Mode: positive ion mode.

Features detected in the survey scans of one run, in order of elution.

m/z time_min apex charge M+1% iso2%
128.952 0.14 4.4e1 - - -
241.884 0.16 1.5e1 - - -
303.883 0.16 1.3e1 - - -
112.956 0.20 1.6e1 - - -
159.967 0.22 1.4e1 - - -
135.947 0.24 1.7e1 - - -
114.969 0.26 1.8e1 - - -
128.952 0.29 4.8e1 - - -
117.933 0.31 3.1e1 - - -
101.961 0.32 1.3e1 - - -
143.958 0.35 2.6e1 - - -
258.884 0.35 1.7e1 - - -
186.960 0.36 3.7e1 - - -
159.963 0.37 1.7e1 - - -
113.964 0.41 6.6e1 - - -
118.943 0.41 2.1e1 - - -
128.949 0.46 4.3e1 - - -
143.959 0.49 3.0e1 - - -
258.883 0.49 1.5e1 - - -
145.952 0.52 1.8e1 - - -
186.956 0.55 3.8e1 - - -
241.889 0.56 1.6e1 - - -
114.965 0.57 1.4e1 - - -
143.958 0.61 2.9e1 - - -
135.945 0.62 2.0e1 - - -
107.953 0.62 1.3e1 - - -
186.957 0.66 3.0e1 - - -
142.964 0.67 1.3e1 - - -
129.142 0.68 1.6e1 - - -
146.166 0.69 5.4e1 - - -
610.879 0.70 5.5e1 - - -
754.849 0.70 3.6e1 - - -
759.812 0.70 2.3e1 - - -
712.806 0.70 2.2e1 - - -
730.857 0.70 1.4e1 - - -
256.941 0.71 6.2e1 - - -
613.876 0.71 6.1e1 - - -
450.900 0.71 5.1e1 - - -
301.899 0.71 4.9e1 - - -
557.854 0.71 4.6e1 - - -
755.847 0.71 4.4e1 1 77 -
583.891 0.71 2.7e1 - - -
783.820 0.71 2.4e1 - - -
867.821 0.71 2.1e1 - - -
885.783 0.71 1.8e1 - - -
157.036 0.71 1.8e1 - - -
151.954 0.71 1.4e1 - - -
555.853 0.72 7.1e1 - - -
215.915 0.72 6.8e1 - - -
525.895 0.72 6.1e1 - - -
110.264 0.72 5.5e1 - - -
703.785 0.72 4.4e1 - - -
645.841 0.72 3.9e1 - - -
123.043 0.72 3.8e1 - - -
222.909 0.72 3.2e1 - - -
900.790 0.72 3.1e1 - - -
482.853 0.72 3.1e1 - - -
785.814 0.72 3.1e1 - - -
728.841 0.72 3.0e1 - - -
475.775 0.72 2.7e1 - - -
271.947 0.72 2.7e1 - - -
110.308 0.72 2.7e1 - - -
156.015 0.72 2.3e1 - - -
500.892 0.72 2.2e1 - - -
100.025 0.73 5.4e1 - - -
558.836 0.73 4.6e1 - - -
105.004 0.73 4.6e1 - - -
149.954 0.73 2.7e1 - - -
512.825 0.73 1.6e1 - - -
452.895 0.74 4.7e1 - - -
117.946 0.74 4.3e1 - - -
844.805 0.74 1.3e1 - - -
276.876 0.78 7.2e1 - - -
298.993 0.85 5.5e1 - - -
608.774 0.85 5.2e1 - - -
544.738 0.85 4.6e1 - - -
322.963 0.86 4.2e1 - - -
177.062 0.87 6.4e1 - - -
118.087 0.87 6.2e1 - - -
264.019 0.91 5.5e1 - - -
1409.419 0.92 3.9e1 - - -
305.138 0.92 3.0e1 - - -
370.079 0.92 1.3e1 - - -
366.109 0.93 6.7e1 - - -
109.028 0.93 5.7e1 - - -
129.053 0.93 4.4e1 - - -
1570.462 0.93 3.0e1 - - -
1750.526 0.94 6.6e1 - - -
649.191 0.94 5.8e1 - - -
134.044 0.94 5.7e1 - - -
541.134 0.94 5.5e1 - - -
558.079 0.94 5.4e1 - - -
146.091 0.94 5.1e1 - - -
115.039 0.94 3.7e1 - - -
867.774 0.94 3.6e1 - - -
561.205 0.94 3.5e1 - - -
708.220 0.94 3.4e1 - - -
360.146 0.94 3.4e1 - - -
1189.413 0.94 3.0e1 - - -
1921.581 0.94 2.8e1 - - -
160.096 0.94 2.8e1 - - -
364.074 0.95 5.5e1 - - -
475.171 0.95 3.7e1 - - -
1080.259 0.95 3.6e1 - - -
367.106 0.95 2.5e1 - - -
643.170 0.96 7.1e1 - - -
514.118 0.96 4.7e1 - - -
354.098 0.96 3.6e1 - - -
106.049 0.96 2.9e1 - - -
332.131 0.96 4.8e1 - - -
798.133 0.96 2.9e1 - - -
613.149 0.97 6.1e1 - - -
229.153 0.97 5.8e1 - - -
1201.228 0.97 5.3e1 - - -
799.125 0.97 3.5e1 - - -
105.111 0.97 1.6e1 - - -
116.038 0.97 1.4e1 - - -
307.072 0.98 4.4e1 - - -
509.025 0.98 3.1e1 - - -
533.061 0.98 2.7e1 - - -
875.077 0.98 2.5e1 - - -
519.005 0.99 3.7e1 - - -
189.041 0.99 2.0e1 - - -
133.059 1.00 2.4e1 - - -
219.029 1.01 1.8e1 - - -
307.079 1.01 3.6e1 - - -
463.060 1.01 3.3e1 - - -
523.987 1.01 1.5e1 - - -
494.018 1.02 2.6e1 - - -
530.064 1.02 1.8e1 - - -
448.161 1.03 2.3e1 - - -
396.035 1.04 6.8e1 1 42 -
432.166 1.04 1.6e1 - - -
189.034 1.05 1.5e1 - - -
102.058 1.06 2.3e1 - - -
433.026 1.07 2.4e1 - - -
149.063 1.07 1.4e1 - - -
230.993 1.07 2.5e1 - - -
141.955 1.07 1.4e1 - - -
265.014 1.08 3.0e1 - - -
244.993 1.08 1.8e1 - - -
115.039 1.09 1.8e1 - - -
334.965 1.12 1.4e1 - - -
205.954 1.13 3.2e1 - - -
321.962 1.13 3.0e1 - - -
322.968 1.13 3.0e1 - - -
305.990 1.13 2.1e1 - - -
147.073 1.14 4.1e1 - - -
531.059 1.14 2.6e1 - - -
157.014 1.15 2.7e1 - - -
113.962 1.15 1.8e1 - - -
115.042 1.15 1.6e1 - - -
362.997 1.18 4.3e1 - - -
138.058 1.18 2.3e1 - - -
396.029 1.19 4.3e1 - - -
127.037 1.19 2.7e1 - - -
143.036 1.19 1.5e1 - - -
130.050 1.20 6.0e1 - - -
143.959 1.20 2.0e1 - - -
114.970 1.20 1.4e1 - - -
276.118 1.21 5.6e1 - - -
113.021 1.21 1.5e1 - - -
133.059 1.21 1.4e1 - - -
396.038 1.23 4.4e1 - - -
265.013 1.24 1.4e1 - - -
130.048 1.25 6.6e1 - - -
247.043 1.25 2.4e1 - - -
396.034 1.26 4.1e1 1 38 -
130.968 1.26 2.0e1 - - -
383.075 1.27 3.9e1 - - -
134.046 1.27 1.6e1 - - -
275.997 1.28 4.4e1 - - -
138.053 1.28 2.7e1 - - -
247.049 1.28 1.8e1 - - -
152.056 1.29 4.0e1 - - -
101.025 1.30 2.4e1 - - -
136.062 1.31 6.8e1 - - -
308.088 1.31 5.3e1 - - -
145.963 1.31 2.2e1 - - -
109.028 1.31 1.4e1 - - -
189.037 1.32 3.1e1 - - -
486.130 1.32 2.7e1 - - -
115.035 1.32 2.6e1 - - -
124.036 1.33 2.7e1 - - -
158.961 1.34 3.0e1 - - -
124.040 1.34 2.6e1 - - -
259.962 1.34 1.8e1 - - -
138.053 1.34 1.6e1 - - -
169.015 1.35 2.1e1 - - -
185.008 1.36 6.0e1 - - -
130.968 1.36 2.0e1 - - -
141.959 1.38 3.4e1 - - -
147.073 1.38 2.0e1 - - -
134.048 1.39 1.7e1 - - -
453.974 1.40 3.4e1 - - -
191.015 1.40 1.4e1 - - -
130.048 1.40 4.3e1 - - -
158.957 1.40 2.8e1 - - -
139.000 1.41 6.7e1 - - -
419.965 1.41 5.0e1 - - -
104.053 1.41 3.6e1 - - -
269.973 1.41 2.3e1 - - -
102.056 1.41 1.6e1 - - -
152.058 1.41 1.5e1 - - -
263.012 1.42 2.8e1 - - -
128.949 1.42 2.1e1 - - -
401.950 1.43 1.5e1 - - -
453.969 1.44 3.3e1 - - -
189.037 1.45 1.9e1 - - -
147.077 1.45 1.7e1 - - -
123.058 1.45 1.6e1 - - -
125.023 1.45 2.9e1 - - -
158.964 1.45 2.5e1 - - -
308.095 1.45 2.1e1 - - -
308.088 1.46 3.0e1 - - -
244.993 1.46 1.8e1 - - -
141.015 1.47 3.4e1 - - -
396.005 1.47 1.7e1 - - -
113.023 1.48 4.2e1 - - -
307.079 1.48 3.2e1 - - -
130.965 1.48 1.8e1 - - -
449.972 1.49 5.0e1 - - -
321.998 1.49 1.9e1 - - -
222.059 1.50 5.2e1 - - -
247.126 1.50 1.9e1 - - -
451.983 1.51 2.7e1 - - -
452.982 1.51 3.4e1 - - -
193.037 1.51 2.0e1 - - -
157.012 1.52 6.8e1 - - -
175.023 1.53 4.2e1 - - -
215.017 1.53 4.2e1 - - -
442.975 1.54 4.2e1 1 17 -
682.908 1.54 2.0e1 - - -
436.970 1.54 1.7e1 - - -
381.083 1.55 6.8e1 - - -
230.991 1.55 6.0e1 - - -
147.029 1.55 4.6e1 - - -
391.979 1.55 3.3e1 - - -
287.975 1.55 3.3e1 - - -
347.974 1.55 1.8e1 - - -
289.981 1.55 1.5e1 - - -
263.954 1.56 4.6e1 - - -
201.954 1.56 4.3e1 - - -
589.073 1.56 2.2e1 - - -
187.104 1.56 1.4e1 - - -
201.959 1.56 3.4e1 - - -
143.953 1.56 1.7e1 - - -
248.034 1.57 3.7e1 - - -
104.106 1.59 2.1e1 - - -
229.155 1.61 4.2e1 - - -
143.957 1.64 2.6e1 - - -
128.953 1.66 3.2e1 - - -
381.080 1.66 2.9e1 - - -
113.963 1.67 3.3e1 - - -
337.088 1.67 5.0e1 - - -
117.939 1.67 1.3e1 - - -
228.970 1.68 5.6e1 - - -
113.965 1.69 2.8e1 - - -
139.003 1.69 2.3e1 - - -
170.081 1.74 3.9e1 - - -
127.038 1.76 1.8e1 - - -
121.065 1.78 4.7e1 - - -
124.048 1.78 4.3e1 - - -
556.140 1.79 3.6e1 - - -
190.071 1.79 2.8e1 - - -
186.956 1.79 1.9e1 - - -
117.939 1.79 1.4e1 - - -
385.083 1.80 3.8e1 - - -
290.568 1.80 2.6e1 - - -
360.143 1.80 2.0e1 - - -
148.062 1.80 2.0e1 - - -
114.967 1.80 1.4e1 - - -
114.972 1.81 1.8e1 - - -
114.071 1.82 1.4e1 - - -
229.154 1.83 7.0e1 - - -
130.966 1.83 3.9e1 - - -
166.061 1.86 5.2e1 - - -
538.125 1.87 6.5e1 - - -
298.566 1.87 5.9e1 - - -
189.956 1.87 4.8e1 - - -
119.048 1.87 4.1e1 - - -
485.111 1.87 3.7e1 - - -
334.032 1.87 2.2e1 - - -
242.557 1.87 1.9e1 - - -
145.014 1.87 1.7e1 - - -
199.946 1.87 1.5e1 - - -
381.093 1.88 2.5e1 - - -
152.055 1.89 5.6e1 - - -
275.018 1.89 4.7e1 - - -
213.979 1.89 4.0e1 - - -
259.043 1.89 3.1e1 - - -
410.006 1.89 1.4e1 - - -
131.045 1.89 1.3e1 - - -
113.963 1.89 3.8e1 - - -
159.028 1.89 3.5e1 - - -
347.065 1.89 2.4e1 - - -
157.046 1.89 2.0e1 - - -
241.152 1.90 5.1e1 1 20 -
142.049 1.91 3.4e1 - - -
143.955 1.92 1.7e1 - - -
205.034 1.93 4.3e1 - - -
169.012 1.93 3.3e1 - - -
270.109 1.98 5.6e1 - - -
322.088 2.01 1.8e1 - - -
128.951 2.02 4.8e1 - - -
113.963 2.02 4.3e1 - - -
133.105 2.05 7.1e1 - - -
258.139 2.07 1.3e1 - - -
326.187 2.09 1.4e1 - - -
141.959 2.10 6.6e1 - - -
261.140 2.10 4.0e1 - - -
307.084 2.11 2.1e1 - - -
112.961 2.12 1.4e1 - - -
348.127 2.16 2.8e1 - - -
123.042 2.16 1.8e1 - - -
261.145 2.17 5.6e1 - - -
111.018 2.17 1.8e1 - - -
366.142 2.17 1.5e1 - - -
143.955 2.19 2.0e1 - - -
113.963 2.20 6.4e1 - - -
259.073 2.20 1.5e1 - - -
114.969 2.21 2.0e1 - - -
306.039 2.25 2.3e1 - - -
203.138 2.27 5.4e1 - - -
209.047 2.28 1.3e1 - - -
538.118 2.30 3.7e1 - - -
115.961 2.30 1.3e1 - - -
189.127 2.31 4.0e1 - - -
356.019 2.31 2.5e1 - - -
141.054 2.31 1.8e1 - - -
159.966 2.31 1.3e1 - - -
114.971 2.35 2.2e1 - - -
374.104 2.36 3.3e1 - - -
217.156 2.38 5.3e1 - - -
186.956 2.39 3.4e1 - - -
111.018 2.39 2.2e1 - - -
112.959 2.39 1.4e1 - - -
535.130 2.41 2.0e1 - - -
322.088 2.42 1.6e1 - - -
300.156 2.43 2.2e1 - - -
376.184 2.44 1.3e1 - - -
141.958 2.46 5.0e1 - - -
112.959 2.46 1.5e1 - - -
128.952 2.47 6.0e1 - - -
434.159 2.49 2.5e1 - - -
189.958 2.51 5.4e1 - - -
245.987 2.52 2.8e1 - - -
186.959 2.52 2.4e1 - - -
318.169 2.52 1.4e1 - - -
111.983 2.54 1.4e1 - - -
131.048 2.55 6.6e1 - - -
103.055 2.55 2.6e1 - - -
188.041 2.57 3.4e1 - - -
186.958 2.58 3.2e1 - - -
379.162 2.59 2.5e1 - - -
745.361 2.59 1.7e1 - - -
114.972 2.59 1.6e1 - - -
368.093 2.62 3.8e1 - - -
422.152 2.64 3.2e1 - - -
203.137 2.65 6.3e1 - - -
132.105 2.66 1.4e1 - - -
382.168 2.66 2.5e1 - - -
249.133 2.66 2.2e1 - - -
117.935 2.66 1.5e1 - - -
123.043 2.67 2.8e1 - - -
141.958 2.68 5.6e1 - - -
145.931 2.69 2.4e1 - - -
114.972 2.69 1.5e1 - - -
242.099 2.70 4.3e1 - - -
202.107 2.70 2.9e1 - - -
422.159 2.71 5.3e1 - - -
100.506 2.71 1.4e1 - - -
145.935 2.72 2.1e1 - - -
156.967 2.73 1.4e1 - - -
186.955 2.74 4.7e1 - - -
115.968 2.75 1.5e1 - - -
251.074 2.75 1.5e1 - - -
159.027 2.79 4.1e1 - - -
449.221 2.80 1.3e1 - - -
114.973 2.82 1.4e1 - - -
169.975 2.82 1.5e1 - - -
114.969 2.84 1.8e1 - - -
159.026 2.85 5.0e1 - - -
254.085 2.85 4.3e1 - - -
231.968 2.85 2.3e1 - - -
132.101 2.86 2.6e1 - - -
145.926 2.87 2.0e1 - - -
111.020 2.91 3.2e1 - - -
100.508 2.91 1.4e1 - - -
350.066 2.93 3.8e1 - - -
135.102 2.93 4.1e1 - - -
335.109 2.93 3.9e1 - - -
115.970 2.93 1.9e1 - - -
156.968 2.93 1.4e1 - - -
112.011 2.94 1.6e1 - - -
112.960 2.94 1.4e1 - - -
186.956 2.95 3.6e1 - - -
229.159 2.95 2.3e1 - - -
111.979 2.96 1.4e1 - - -
143.958 2.98 1.3e1 - - -
